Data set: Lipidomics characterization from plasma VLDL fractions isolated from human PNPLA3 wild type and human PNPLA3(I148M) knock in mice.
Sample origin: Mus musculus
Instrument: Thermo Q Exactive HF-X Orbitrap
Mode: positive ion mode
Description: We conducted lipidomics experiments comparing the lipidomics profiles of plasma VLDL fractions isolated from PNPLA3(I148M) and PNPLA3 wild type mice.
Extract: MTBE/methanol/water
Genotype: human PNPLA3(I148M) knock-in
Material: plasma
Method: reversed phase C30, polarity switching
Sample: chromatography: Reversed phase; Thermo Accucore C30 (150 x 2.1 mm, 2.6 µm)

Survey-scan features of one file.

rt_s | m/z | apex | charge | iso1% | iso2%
782 | 209.1025 | 2.8e5 | - | - | -
782 | 770.6915 | 2.8e5 | - | - | -
782 | 786.6823 | 2.8e5 | - | - | -
782 | 251.1858 | 2.8e5 | - | - | -
782 | 236.1870 | 2.5e5 | - | - | -
782 | 792.5475 | 2.5e5 | - | - | -
782 | 615.4874 | 2.5e5 | - | - | -
782 | 362.1511 | 2.5e5 | - | - | -
782 | 751.6333 | 2.0e5 | - | - | -
782 | 665.6004 | 2.0e5 | - | - | -
782 | 517.2566 | 1.9e5 | - | - | -
782 | 331.1125 | 1.8e5 | - | - | -
782 | 277.2385 | 1.8e5 | - | - | -
783 | 717.5897 | 1.1e6 | 1 | 38 | -
783 | 225.0958 | 1.1e6 | - | - | -
783 | 211.1554 | 1.1e6 | - | - | -
783 | 343.1727 | 7.4e5 | - | - | -
783 | 261.1097 | 7.3e5 | - | - | -
783 | 337.1045 | 6.4e5 | - | - | -
783 | 217.1046 | 6.0e5 | - | - | -
783 | 721.5887 | 4.6e5 | 1 | 47 | -
783 | 688.6387 | 4.5e5 | - | - | -
783 | 208.1193 | 4.1e5 | - | - | -
783 | 721.5083 | 3.6e5 | - | - | -
783 | 255.1565 | 3.6e5 | - | - | -
783 | 209.1395 | 3.4e5 | - | - | -
783 | 250.1779 | 3.1e5 | - | - | -
783 | 215.1255 | 3.1e5 | - | - | -
783 | 269.0646 | 3.0e5 | - | - | -
783 | 702.4145 | 2.7e5 | - | - | -
783 | 743.6779 | 2.6e5 | - | - | -
783 | 339.1388 | 2.5e5 | - | - | -
783 | 505.5093 | 2.4e5 | - | - | -
783 | 376.3186 | 2.4e5 | - | - | -
783 | 374.3028 | 2.4e5 | - | - | -
783 | 251.1500 | 2.4e5 | - | - | -
783 | 392.3136 | 2.3e5 | - | - | -
783 | 207.1240 | 2.2e5 | - | - | -
783 | 241.1659 | 2.1e5 | - | - | -
783 | 279.1064 | 2.1e5 | - | - | -
783 | 271.2266 | 1.9e5 | - | - | -
783 | 207.1603 | 1.9e5 | - | - | -
783 | 432.2810 | 1.8e5 | - | - | -
783 | 339.1775 | 1.7e5 | - | - | -
783 | 231.0935 | 1.7e5 | - | - | -
784 | 223.1553 | 5.3e5 | - | - | -
784 | 380.3369 | 4.0e5 | - | - | -
784 | 303.1177 | 3.8e5 | - | - | -
784 | 371.2769 | 3.5e5 | - | - | -
784 | 205.1296 | 2.7e5 | - | - | -
784 | 213.1962 | 2.7e5 | - | - | -
784 | 725.6885 | 2.5e5 | - | - | -
784 | 355.2820 | 2.5e5 | - | - | -
784 | 229.1547 | 2.0e5 | - | - | -
784 | 310.2353 | 1.9e5 | - | - | -
784 | 276.1193 | 1.8e5 | - | - | -
784 | 213.0870 | 1.7e5 | - | - | -
784 | 730.5750 | 1.7e5 | - | - | -
785 | 477.4780 | 3.2e5 | - | - | -
785 | 332.1491 | 3.1e5 | - | - | -
785 | 279.2179 | 2.9e5 | - | - | -
785 | 301.1618 | 1.9e5 | - | - | -
785 | 227.1754 | 1.9e5 | - | - | -
785 | 738.5066 | 2.7e5 | - | - | -
785 | 930.6086 | 2.5e5 | - | - | -
785 | 268.1397 | 1.8e5 | - | - | -
785 | 818.5651 | 1.8e5 | - | - | -
787 | 764.6020 | 5.2e5 | 2 | 102 | -
788 | 751.6011 | 7.6e5 | - | - | -
788 | 333.1879 | 4.8e5 | - | - | -
788 | 571.4620 | 3.3e5 | - | - | -
788 | 218.1330 | 3.2e5 | - | - | -
788 | 453.3254 | 2.0e5 | - | - | -
789 | 797.6513 | 6.0e5 | 1 | 65 | -
789 | 754.0034 | 4.2e5 | - | - | -
789 | 231.1452 | 3.1e5 | - | - | -
789 | 226.4001 | 2.8e5 | - | - | -
789 | 301.4887 | 2.1e5 | - | - | -
789 | 243.1452 | 1.9e5 | - | - | -
790 | 925.5153 | 4.6e5 | - | - | -
790 | 931.5289 | 3.9e5 | - | - | -
790 | 753.2427 | 3.1e5 | - | - | -
790 | 257.1245 | 2.9e5 | - | - | -
791 | 753.7173 | 8.3e5 | - | - | -
791 | 226.1426 | 7.0e5 | - | - | -
791 | 226.1497 | 6.0e5 | - | - | -
791 | 319.1723 | 5.0e5 | - | - | -
791 | 600.4687 | 4.8e5 | - | - | -
791 | 226.3938 | 3.2e5 | - | - | -
791 | 719.6494 | 2.5e5 | - | - | -
791 | 668.6185 | 2.4e5 | - | - | -
792 | 213.0981 | 1.8e5 | - | - | -
793 | 780.0902 | 4.1e5 | 2 | 113 | -
793 | 224.9499 | 3.9e5 | - | - | -
793 | 703.6564 | 3.6e5 | - | - | -
793 | 628.5068 | 2.7e5 | - | - | -
793 | 947.6373 | 2.5e5 | - | - | -
793 | 683.6573 | 4.5e5 | - | - | -
793 | 411.7698 | 3.0e5 | - | - | -
794 | 700.6066 | 3.4e5 | - | - | -
